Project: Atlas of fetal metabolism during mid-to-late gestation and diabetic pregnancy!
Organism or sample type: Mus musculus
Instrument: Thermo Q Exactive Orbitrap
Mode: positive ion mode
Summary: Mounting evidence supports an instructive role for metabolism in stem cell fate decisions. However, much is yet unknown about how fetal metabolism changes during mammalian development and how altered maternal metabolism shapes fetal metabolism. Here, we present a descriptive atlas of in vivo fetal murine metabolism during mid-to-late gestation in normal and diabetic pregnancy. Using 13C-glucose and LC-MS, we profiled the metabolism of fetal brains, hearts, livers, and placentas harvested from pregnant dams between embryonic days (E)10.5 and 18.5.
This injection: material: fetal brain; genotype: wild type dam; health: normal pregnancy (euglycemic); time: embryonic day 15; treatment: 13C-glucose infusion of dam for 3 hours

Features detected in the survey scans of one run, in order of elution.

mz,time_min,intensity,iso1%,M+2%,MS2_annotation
298.2729,1.61,1.9e6,23,-,
404.2181,1.61,1.8e6,23,14,
559.5178,1.61,1.3e6,38,-,
265.2515,1.61,1.1e6,18,-,
243.1820,1.61,7.6e5,29,-,
591.5802,1.61,6.2e5,45,-,
668.4623,1.61,4.3e5,37,-,
703.5716,1.61,4.0e5,-,-,
70.5688,1.61,4.0e5,-,-,
408.3667,1.61,3.6e5,-,-,
279.1583,1.61,3.6e5,-,-,
593.5955,1.61,3.0e5,-,-,
304.2470,1.61,2.9e5,-,-,
400.3043,1.61,2.6e5,-,-,
701.5565,1.61,2.4e5,-,-,
347.2891,1.61,2.4e5,-,-,
301.3201,1.61,2.3e5,-,-,
450.3771,1.61,2.2e5,-,-,
256.2625,1.67,1.5e7,16,-,
537.5334,1.67,1.1e7,37,7,C34H69N2O2+
404.2052,1.67,7.1e6,22,3,C22H30NO6+
297.2888,1.67,6.9e6,19,-,
387.1786,1.67,2.1e6,25,-,
263.2359,1.67,1.8e6,24,-,C18H31O+
278.2469,1.67,1.7e6,18,22,
535.5179,1.67,1.3e6,39,-,
387.1915,1.67,1.3e6,21,-,
296.2571,1.67,1.3e6,19,-,
316.3196,1.67,1.1e6,24,-,
282.1518,1.67,9.6e5,17,-,
509.5020,1.67,7.9e5,34,-,
511.5181,1.67,6.2e5,37,-,
282.2988,1.67,4.8e5,-,-,
482.3222,1.67,3.5e5,-,-,
332.1479,1.67,3.4e5,-,-,
245.2254,1.67,3.2e5,-,-,
247.2410,1.67,3.1e5,-,-,
540.5524,1.67,2.7e5,-,-,
282.2523,1.67,2.6e5,-,-,
198.1847,1.67,2.2e5,-,-,
288.2884,1.72,4.2e6,18,-,
524.3693,1.72,1.9e6,27,8,
316.2833,1.72,1.4e6,20,-,
228.2314,1.72,1.3e6,-,-,
200.2001,1.72,8.3e5,-,-,
282.2909,1.72,8.3e5,26,-,
314.2677,1.72,7.5e5,20,-,
426.3560,1.72,5.2e5,-,-,
419.1684,1.72,5.1e5,-,-,
191.1635,1.72,4.3e5,-,-,
420.1999,1.72,4.2e5,24,-,
481.4707,1.72,4.1e5,-,-,
282.2129,1.72,3.8e5,-,-,
436.1949,1.72,3.6e5,-,-,
304.2596,1.72,3.5e5,-,-,
327.3357,1.72,3.1e5,-,-,
283.1164,1.72,3.0e5,-,-,
403.1736,1.72,3.0e5,-,-,
428.3721,1.72,2.9e5,-,-,
292.2259,1.72,2.8e5,-,-,
219.1864,1.72,2.6e5,-,-,
282.3398,1.72,2.4e5,-,-,
280.3160,1.72,2.4e5,-,-,
424.3404,1.72,2.3e5,-,-,
328.2469,1.72,2.2e5,-,-,
258.2782,1.77,8.5e6,17,-,
496.3378,1.77,6.0e6,27,6,LPC 16:0; C24H50NO7P [M+H]+
163.1323,1.77,4.6e6,9,-,
180.1588,1.77,1.4e6,-,-,
400.3406,1.77,1.2e6,28,12,
522.3537,1.77,1.1e6,25,-,
282.3272,1.77,1.0e6,-,-,
211.0958,1.77,6.4e5,-,-,
294.2418,1.77,6.3e5,26,-,
227.1633,1.77,4.7e5,-,-,
312.2520,1.77,4.5e5,-,-,
292.2389,1.77,4.4e5,-,-,
398.3248,1.77,4.3e5,-,-,
356.2780,1.77,3.5e5,-,-,
149.0592,1.77,3.4e5,-,-,
454.2912,1.77,2.8e5,-,-,
310.2364,1.77,2.5e5,-,-,
469.1737,1.77,2.4e5,-,-,
544.3382,1.77,2.4e5,-,-,
330.2623,1.77,2.2e5,-,-,
401.1578,1.77,2.1e5,-,-,
276.2314,1.77,2.1e5,-,-,
372.3093,1.82,5.0e5,29,-,
282.3080,1.82,4.5e5,-,-,
282.3235,1.82,4.4e5,-,-,
212.1638,1.82,4.3e5,-,-,
264.2080,1.82,4.1e5,-,-,
494.3224,1.82,4.1e5,29,-,
244.1899,1.82,3.5e5,-,-,
186.1483,1.82,3.3e5,-,-,
135.1006,1.82,3.0e5,-,-,
520.3381,1.82,2.8e5,-,-,
370.2938,1.82,2.7e5,-,-,
230.2471,1.86,1.7e7,14,1,
241.1901,1.86,2.2e6,17,-,
172.1326,1.86,1.4e6,9,-,
282.2434,1.86,4.3e5,-,-,
468.3067,1.86,4.0e5,26,-,
344.2263,1.86,3.7e5,-,-,
388.2525,1.86,2.2e5,-,-,
244.2263,1.86,2.1e5,-,-,
229.1903,1.92,1.1e6,-,-,
300.2003,1.92,9.7e5,-,-,
190.1432,1.92,6.2e5,-,-,
152.1276,1.92,5.6e5,-,-,
165.1116,1.92,3.2e5,-,-,
182.1381,1.92,2.4e5,-,-,
192.1589,1.97,6.1e7,10,-,Triisopropanolamine; C9H21NO3 [M+H]+
256.1299,1.97,3.4e6,11,-,
256.1744,1.97,1.4e6,-,-,
174.1483,1.97,1.3e6,-,-,
143.1062,1.97,1.0e6,-,-,
239.1478,1.97,9.0e5,-,-,
185.1167,1.97,5.1e5,-,-,
302.1949,1.97,4.8e5,-,-,
167.1061,1.97,4.8e5,-,-,
215.1747,1.97,4.3e5,-,-,
282.2312,1.97,3.9e5,-,-,
201.1591,2.02,2.1e7,-,-,
184.1327,2.02,1.7e6,11,-,
247.1657,2.02,1.7e6,-,-,
195.1222,2.02,7.3e5,-,-,
310.2210,2.02,4.1e5,-,-,
156.1378,2.02,3.9e5,-,-,
202.1432,2.02,3.7e5,-,-,
160.1327,2.02,3.3e5,-,-,
185.1279,2.02,3.3e5,-,-,
282.2222,2.02,2.8e5,-,-,
212.1485,2.02,2.7e5,-,-,
174.1119,2.02,2.1e5,-,-,
385.3408,2.07,4.7e5,19,-,
190.1068,2.07,4.0e5,-,-,C8H16NO4+
114.0913,2.07,3.0e5,-,-,
313.3199,2.07,2.9e5,-,-,
192.0683,2.12,3.2e5,-,-,
198.0520,2.17,2.1e6,5,-,C5H13NO5P+
181.0254,2.17,1.2e6,-,-,
188.1276,2.17,4.6e5,11,-,
222.0518,2.23,3.3e5,-,-,
298.0956,2.33,3.2e6,14,4,5'-methylthioadenosine; C11H15N5O3S [M+H]+
148.0422,2.44,3.9e5,6,5,
144.9817,2.49,4.1e5,-,-,
123.0551,2.55,5.0e6,7,-,C6H6N2O [M+H]+
153.0654,2.70,1.4e6,8,1,C7H8N2O2 [M+H]+
250.0925,2.76,2.9e5,13,-,
146.0266,2.76,2.2e5,10,18,
171.1122,2.81,1.2e6,-,-,
234.0761,2.81,8.1e5,7,-,
246.1690,2.81,2.5e5,12,-,
212.0904,2.81,2.1e5,-,-,
168.0650,2.98,5.0e5,9,-,
232.1535,3.03,3.1e6,23,-,C11H22NO4+
234.1601,3.03,1.4e6,15,13,
242.0990,3.35,1.8e6,9,1,pantothenic acid; C9H17NO5 [M+Na]+
134.0267,3.35,2.2e5,6,-,
268.1029,3.40,7.3e5,12,3,C10H14N5O4+
220.1170,3.46,2.0e7,10,-,pantothenic acid; C9H17NO5 [M+H]+
202.1067,3.46,3.0e5,10,-,C9H16NO4+
323.1798,3.51,3.4e5,-,-,
258.1074,3.56,3.5e5,11,-,
146.0807,3.62,2.1e5,11,10,
132.0652,3.67,9.3e5,8,7,C5H10NO3+
168.0319,3.67,2.1e5,-,-,
136.0614,3.73,1.3e6,-,-,
219.1412,3.78,2.7e5,-,-,
218.1379,3.83,6.8e5,-,-,
114.0661,3.88,5.3e6,4,-,
141.0654,3.88,2.5e5,6,-,
118.0861,3.94,7.7e5,-,-,
166.0856,3.99,3.2e7,10,-,C9H12NO2+
120.0806,3.99,3.7e6,8,-,C8H10N+
158.1171,3.99,1.6e6,8,-,C8H16NO2+
377.1724,3.99,5.2e5,17,5,
166.0737,4.04,4.7e5,11,-,
226.0813,4.04,3.7e5,13,-,
241.1536,4.04,3.7e5,13,-,
171.1121,4.09,1.5e6,-,-,C8H15N2O2+
137.0804,4.09,6.6e5,9,-,
166.0631,4.09,2.2e5,7,-,
166.0723,4.15,5.1e5,11,-,
298.1133,4.15,3.7e5,-,-,
166.1429,4.15,2.3e5,9,-,
137.0803,4.20,1.2e6,5,-,
154.1068,4.20,4.1e5,5,-,
302.1234,4.26,8.0e5,15,-,
240.1081,4.31,7.0e5,-,-,
88.0760,4.31,6.3e5,5,-,
137.0453,4.37,1.1e7,7,-,
268.1392,4.42,2.8e6,13,1,
219.0966,4.42,4.4e5,-,-,
228.0969,4.42,3.8e5,15,-,
343.1881,4.42,3.6e5,13,-,
262.1637,4.42,3.2e5,13,-,
132.0843,4.42,2.9e5,7,-,
132.0611,4.42,2.4e5,-,-,
